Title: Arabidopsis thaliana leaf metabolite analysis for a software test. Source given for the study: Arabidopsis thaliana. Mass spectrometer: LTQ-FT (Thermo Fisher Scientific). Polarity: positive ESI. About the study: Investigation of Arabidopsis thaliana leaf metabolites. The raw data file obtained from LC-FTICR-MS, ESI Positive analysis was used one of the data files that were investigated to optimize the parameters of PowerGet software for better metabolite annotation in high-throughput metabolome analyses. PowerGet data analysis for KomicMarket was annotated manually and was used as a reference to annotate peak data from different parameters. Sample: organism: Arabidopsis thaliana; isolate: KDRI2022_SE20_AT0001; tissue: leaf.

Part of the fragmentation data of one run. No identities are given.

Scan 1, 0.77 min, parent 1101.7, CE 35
339.3 [8]
485.2 [19]
486.2 [13]
504.1 [5]
514.3 [5]
598.2 [4]
607.2 [8]
647.3 [34]
665.2 [100]
745.2 [6]
891.5 [6]
892.4 [7]
970.4 [5]
1043.4 [15]
1083.6 [26]

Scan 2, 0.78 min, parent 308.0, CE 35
175.0 [9]
180.2 [4]
202.0 [28]
208.1 [9]
209.2 [8]
244.0 [88]
245.1 [13]
266.0 [54]
280.0 [100]

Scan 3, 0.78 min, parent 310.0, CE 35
177.0 [7]
202.0 [11]
204.0 [21]
208.2 [7]
209.1 [10]
244.0 [35]
245.0 [13]
246.1 [71]
247.0 [9]
267.9 [68]
281.2 [16]
282.1 [100]

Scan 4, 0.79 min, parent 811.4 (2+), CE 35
666.2 [13]
680.1 [53]
680.8 [12]
723.0 [15]
728.0 [6]
736.8 [100]
737.5 [32]
788.3 [20]
789.2 [6]
793.6 [11]
802.3 [5]
1065.4 [5]
1066.5 [6]
1164.6 [7]
1165.6 [18]
1166.6 [7]
1221.5 [7]
1222.5 [9]

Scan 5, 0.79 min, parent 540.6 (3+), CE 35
310.3 [15]
315.9 [40]
327.2 [64]
369.7 [11]
380.2 [15]
426.7 [5]
464.4 [18]
467.1 [31]
482.9 [100]
492.1 [80]
505.8 [41]
512.3 [6]
523.2 [77]
527.5 [59]
531.9 [37]
626.6 [16]
736.1 [44]

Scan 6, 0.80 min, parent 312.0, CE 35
177.0 [6]
204.0 [23]
205.1 [5]
206.0 [10]
209.1 [5]
210.1 [6]
211.1 [7]
245.2 [10]
246.1 [60]
247.1 [19]
248.1 [36]
249.2 [4]
269.2 [9]
270.0 [57]
283.2 [28]
284.0 [100]

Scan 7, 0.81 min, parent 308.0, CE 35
175.1 [9]
202.0 [28]
208.1 [8]
209.2 [9]
244.1 [93]
245.1 [13]
265.9 [57]
280.0 [100]

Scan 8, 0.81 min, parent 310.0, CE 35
177.0 [5]
202.0 [10]
204.0 [20]
209.1 [6]
244.1 [26]
245.1 [10]
246.1 [53]
247.2 [8]
267.8 [54]
281.9 [100]

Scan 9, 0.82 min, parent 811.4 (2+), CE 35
666.1 [21]
680.0 [79]
680.9 [14]
722.6 [19]
723.3 [5]
727.7 [5]
736.3 [67]
737.0 [100]
737.9 [4]
788.1 [26]
788.9 [5]
793.3 [7]
794.0 [8]
801.7 [10]
994.4 [6]
1065.5 [11]
1066.5 [9]
1164.5 [23]
1165.6 [20]
1166.7 [6]
1221.5 [9]
1222.6 [8]

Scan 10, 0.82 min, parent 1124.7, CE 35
995.6 [8]
1038.6 [5]
1065.8 [39]
1066.6 [100]
1105.6 [5]
1106.6 [28]

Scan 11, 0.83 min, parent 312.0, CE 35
177.1 [7]
204.0 [21]
206.1 [9]
210.1 [7]
211.1 [7]
245.1 [7]
246.1 [62]
247.1 [22]
248.1 [33]
249.1 [5]
269.1 [11]
270.0 [41]
283.1 [24]
284.0 [100]

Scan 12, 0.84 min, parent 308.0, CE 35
175.1 [8]
202.0 [25]
208.2 [7]
209.2 [8]
244.1 [85]
245.0 [12]
266.0 [52]
280.0 [100]

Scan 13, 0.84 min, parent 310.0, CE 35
177.0 [6]
202.0 [13]
203.5 [5]
204.2 [18]
208.1 [6]
209.1 [7]
210.2 [4]
211.2 [4]
244.1 [35]
245.2 [18]
246.1 [59]
247.1 [8]
267.8 [69]
281.2 [15]
282.0 [100]

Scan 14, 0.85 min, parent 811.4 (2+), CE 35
666.1 [17]
667.0 [6]
680.1 [55]
680.9 [16]
723.0 [10]
728.4 [5]
736.8 [100]
737.4 [29]
738.1 [5]
788.6 [20]
793.3 [5]
794.0 [10]
801.9 [10]
1065.4 [5]
1066.4 [7]
1164.5 [9]
1165.5 [21]
1221.6 [5]
1222.7 [11]

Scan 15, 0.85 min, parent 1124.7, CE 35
994.5 [6]
995.5 [8]
1038.6 [4]
1065.6 [85]
1066.6 [100]
1105.6 [19]
1106.6 [25]

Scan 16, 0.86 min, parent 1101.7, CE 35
339.2 [8]
391.3 [5]
485.3 [22]
486.2 [8]
504.1 [6]
607.3 [11]
647.3 [33]
665.2 [100]
891.3 [11]
892.4 [6]
970.5 [5]
1043.2 [14]
1083.6 [29]

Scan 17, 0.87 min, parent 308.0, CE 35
175.1 [9]
202.1 [26]
208.1 [7]
209.1 [8]
244.1 [89]
245.2 [12]
265.9 [53]
280.0 [100]

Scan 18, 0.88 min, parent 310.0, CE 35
177.1 [5]
202.0 [11]
204.1 [18]
208.1 [7]
209.1 [6]
244.1 [30]
245.0 [13]
246.0 [64]
247.1 [9]
267.9 [56]
281.2 [13]
282.0 [100]

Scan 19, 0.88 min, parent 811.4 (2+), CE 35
666.1 [21]
667.0 [4]
679.8 [34]
680.5 [46]
722.6 [21]
727.7 [5]
728.6 [5]
736.4 [75]
737.0 [100]
787.8 [9]
788.5 [24]
793.2 [10]
794.0 [7]
802.0 [5]
994.4 [4]
1065.5 [10]
1066.5 [6]
1164.5 [18]
1165.5 [16]
1166.6 [5]
1221.5 [10]
1222.6 [7]

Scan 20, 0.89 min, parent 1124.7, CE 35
995.6 [8]
1065.8 [52]
1066.6 [100]
1105.8 [11]
1106.6 [27]

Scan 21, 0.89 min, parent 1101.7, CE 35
357.0 [4]
485.2 [16]
486.3 [9]
607.2 [8]
647.2 [28]
665.3 [100]
891.3 [6]
892.3 [7]
970.5 [5]
1043.4 [16]
1083.5 [23]

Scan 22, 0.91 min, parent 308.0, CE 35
175.1 [8]
202.0 [29]
208.2 [8]
209.2 [9]
244.1 [87]
245.1 [12]
265.9 [53]
280.0 [100]

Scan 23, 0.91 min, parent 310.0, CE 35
177.0 [6]
202.1 [10]
204.0 [17]
208.1 [6]
209.2 [8]
244.0 [27]
245.2 [13]
246.1 [59]
247.2 [9]
267.9 [61]
281.1 [12]
282.0 [100]

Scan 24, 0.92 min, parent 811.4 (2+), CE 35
666.1 [15]
679.8 [27]
680.4 [38]
722.4 [6]
723.1 [10]
727.7 [4]
736.6 [100]
737.5 [22]
788.2 [15]
789.1 [5]
793.3 [7]
1065.4 [6]
1066.4 [4]
1164.5 [14]
1165.5 [16]
1221.6 [8]
1222.6 [5]

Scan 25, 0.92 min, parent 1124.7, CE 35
995.7 [6]
1038.4 [5]
1066.5 [100]
1106.6 [26]

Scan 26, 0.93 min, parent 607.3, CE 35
363.2 [7]
395.2 [100]
396.2 [7]

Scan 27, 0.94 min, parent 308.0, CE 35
175.1 [7]
202.1 [29]
208.1 [6]
209.2 [11]
244.0 [87]
245.1 [11]
266.0 [58]
280.0 [100]

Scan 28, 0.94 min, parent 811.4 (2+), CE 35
666.0 [14]
679.8 [26]
680.5 [34]
722.7 [14]
727.8 [5]
736.6 [100]
737.5 [20]
788.1 [16]
788.8 [7]
793.3 [6]
794.0 [5]
801.6 [5]
1065.4 [7]
1066.5 [6]
1164.5 [14]
1165.5 [13]
1166.6 [4]
1221.6 [6]
1222.6 [4]

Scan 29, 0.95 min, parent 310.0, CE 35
177.1 [7]
202.0 [11]
204.0 [17]
208.1 [5]
209.1 [7]
211.1 [4]
244.1 [29]
245.1 [13]
246.0 [65]
247.0 [9]
268.0 [59]
281.0 [11]
282.0 [100]

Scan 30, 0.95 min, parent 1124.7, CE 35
995.6 [6]
1066.5 [100]
1106.6 [27]

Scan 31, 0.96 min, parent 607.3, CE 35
363.2 [10]
395.2 [100]
396.3 [6]

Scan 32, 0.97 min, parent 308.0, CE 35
180.2 [4]
202.0 [33]
208.3 [10]
209.1 [8]
216.1 [4]
244.1 [100]
245.1 [15]
266.0 [59]
280.0 [100]

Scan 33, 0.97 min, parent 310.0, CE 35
175.1 [5]
177.2 [5]
202.1 [11]
204.1 [18]
208.2 [6]
209.1 [8]
244.1 [29]
245.1 [10]
246.1 [59]
247.1 [10]
268.0 [61]
281.1 [5]
282.1 [100]

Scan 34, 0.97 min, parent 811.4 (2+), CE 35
665.9 [4]
666.5 [10]
680.1 [50]
680.8 [15]
722.8 [12]
723.5 [4]
736.7 [100]
737.5 [22]
788.2 [14]
788.9 [6]
793.2 [5]
794.0 [6]
802.0 [6]
994.4 [4]
1066.5 [5]
1164.5 [9]
1165.5 [18]
1166.5 [4]
1221.6 [6]
1222.5 [6]

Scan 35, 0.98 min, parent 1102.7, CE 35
339.2 [8]
485.2 [21]
486.3 [22]
487.3 [6]
536.3 [5]
598.2 [5]
607.2 [8]
608.2 [8]
633.1 [6]
647.2 [25]
648.2 [27]
665.2 [86]
666.3 [100]
874.4 [6]
892.4 [12]
893.3 [9]
970.7 [5]
971.6 [8]
1044.4 [26]
1074.4 [7]
1083.6 [10]
1084.6 [57]

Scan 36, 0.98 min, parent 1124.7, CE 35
994.5 [4]
995.5 [7]
1038.6 [4]
1065.6 [59]
1066.6 [100]
1105.7 [14]
1106.6 [23]

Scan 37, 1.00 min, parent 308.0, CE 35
175.1 [7]
202.1 [27]
208.2 [6]
209.2 [8]
244.1 [73]
245.0 [12]
266.0 [53]
280.0 [100]

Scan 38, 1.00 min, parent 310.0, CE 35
175.1 [5]
177.1 [6]
202.1 [12]
203.2 [4]
204.1 [20]
208.2 [6]
209.2 [8]
211.1 [4]
244.1 [34]
245.3 [23]
246.1 [60]
247.2 [9]
267.1 [6]
267.9 [27]
281.0 [15]
282.0 [100]

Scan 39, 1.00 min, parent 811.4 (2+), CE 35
666.5 [12]
680.2 [56]
681.0 [11]
722.7 [14]
727.9 [8]
736.7 [100]
737.5 [25]
788.2 [18]
793.2 [7]
794.0 [7]
802.1 [6]
1065.4 [6]
1066.5 [5]
1164.5 [13]
1165.5 [16]
1166.6 [5]
1221.5 [5]
1222.5 [6]

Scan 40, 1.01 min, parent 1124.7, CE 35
995.6 [8]
1038.6 [4]
1065.7 [29]
1066.6 [100]
1105.8 [7]
1106.7 [23]

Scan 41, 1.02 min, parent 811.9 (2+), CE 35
666.5 [11]
680.2 [35]
681.0 [17]
722.8 [9]
723.5 [5]
736.9 [100]
737.9 [7]
788.5 [18]
793.7 [7]
802.2 [6]
1066.5 [6]
1164.5 [5]
1165.5 [14]
1166.5 [6]
1222.6 [4]

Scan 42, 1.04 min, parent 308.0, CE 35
175.1 [9]
202.1 [27]
208.1 [8]
209.1 [7]
244.0 [86]
245.1 [12]
265.9 [51]
280.0 [100]

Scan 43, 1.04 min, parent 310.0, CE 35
177.1 [6]
202.0 [8]
204.0 [17]
208.2 [5]
209.1 [7]
244.0 [29]
245.2 [11]
246.1 [61]
247.0 [10]
267.9 [56]
281.0 [7]
282.0 [100]

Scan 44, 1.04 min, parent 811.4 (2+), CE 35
666.1 [18]
679.8 [28]
680.5 [36]
722.6 [14]
727.8 [6]
736.6 [100]
737.5 [19]
788.1 [21]
793.2 [5]
801.6 [8]
1065.4 [7]
1066.5 [5]
1164.5 [15]
1165.5 [13]
1221.5 [6]
1222.5 [6]

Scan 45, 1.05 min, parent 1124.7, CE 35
995.5 [8]
1038.7 [4]
1065.8 [31]
1066.6 [100]
1105.6 [5]
1106.6 [30]

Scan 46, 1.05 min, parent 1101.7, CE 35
339.2 [5]
485.2 [20]
486.1 [7]
504.1 [5]
607.3 [9]
647.3 [31]
665.2 [100]
745.3 [5]
891.3 [8]
892.3 [7]
970.5 [7]
1043.4 [17]
1083.7 [30]

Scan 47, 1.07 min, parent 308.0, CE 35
175.1 [9]
202.1 [28]
208.2 [7]
209.2 [8]
244.1 [90]
245.1 [13]
265.9 [56]
280.0 [100]

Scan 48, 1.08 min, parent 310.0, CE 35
177.2 [5]
202.1 [10]
204.1 [17]
208.1 [5]
209.2 [6]
244.1 [28]
245.1 [11]
246.1 [56]
247.1 [8]
267.9 [52]
281.9 [100]

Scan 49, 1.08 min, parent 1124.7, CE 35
995.5 [8]
1038.5 [5]
1065.8 [18]
1066.6 [100]
1106.6 [31]

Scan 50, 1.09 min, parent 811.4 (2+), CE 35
666.1 [12]
679.8 [26]
680.4 [22]
681.0 [5]
722.6 [12]
736.7 [100]
788.1 [15]
793.2 [7]
802.0 [4]
1065.4 [7]
1164.5 [14]
1165.5 [9]
1221.5 [6]

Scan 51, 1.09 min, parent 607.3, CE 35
363.2 [8]
395.2 [100]
396.3 [5]

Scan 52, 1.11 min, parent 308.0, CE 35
175.0 [11]
202.1 [28]
208.1 [7]
209.2 [9]
244.0 [92]
245.1 [14]
265.9 [59]
280.0 [100]

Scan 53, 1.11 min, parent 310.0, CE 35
177.1 [5]
202.2 [10]
204.0 [22]
208.2 [6]
209.1 [4]
244.1 [28]
245.2 [12]
246.0 [54]
247.1 [6]
267.9 [57]
281.9 [100]

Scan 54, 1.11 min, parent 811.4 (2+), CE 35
665.7 [5]
666.5 [9]
680.1 [48]
680.9 [9]
722.7 [12]
727.7 [4]
736.6 [100]
737.4 [20]
787.8 [8]
788.4 [17]
793.6 [7]
801.7 [6]
1065.4 [6]
1066.4 [4]
1164.5 [14]
1165.5 [11]
1221.6 [4]
1222.5 [5]

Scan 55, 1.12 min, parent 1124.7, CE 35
994.5 [4]
995.6 [7]
1038.6 [6]
1065.7 [66]
1066.6 [100]
1105.7 [16]
1106.6 [24]

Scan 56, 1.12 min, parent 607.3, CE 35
363.2 [9]
395.2 [100]
396.2 [5]

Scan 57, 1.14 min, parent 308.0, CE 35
175.1 [8]
202.0 [27]
208.1 [5]
209.2 [8]
244.1 [78]
245.2 [12]
266.0 [57]
280.0 [100]

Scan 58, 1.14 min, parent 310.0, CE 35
177.2 [5]
180.2 [5]
202.1 [11]
204.1 [23]
208.1 [5]
209.2 [7]
244.0 [30]
245.0 [8]
246.1 [66]
247.0 [8]
267.9 [60]
281.3 [10]
282.0 [100]

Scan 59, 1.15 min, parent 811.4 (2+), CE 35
666.2 [14]
679.8 [25]
680.4 [32]
722.6 [12]
728.0 [4]
736.6 [100]
737.4 [19]
788.1 [15]
789.0 [5]
793.5 [10]
801.7 [7]
1065.4 [7]
1066.5 [5]
1164.5 [14]
1165.5 [13]
1221.6 [7]
1222.6 [5]

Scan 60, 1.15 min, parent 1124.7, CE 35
995.7 [7]
1065.8 [15]
1066.6 [100]
1106.6 [27]

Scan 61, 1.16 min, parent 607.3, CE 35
363.2 [9]
395.2 [100]
396.2 [6]

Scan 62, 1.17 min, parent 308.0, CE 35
175.0 [9]
202.0 [27]
208.1 [8]
209.2 [12]
244.1 [90]
245.1 [11]
266.0 [58]
280.0 [100]

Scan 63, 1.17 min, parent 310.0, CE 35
177.1 [6]
202.0 [10]
204.0 [17]
208.1 [5]
209.1 [7]
244.0 [27]
245.2 [16]
246.0 [58]
247.2 [8]
267.2 [6]
267.9 [50]
281.9 [100]
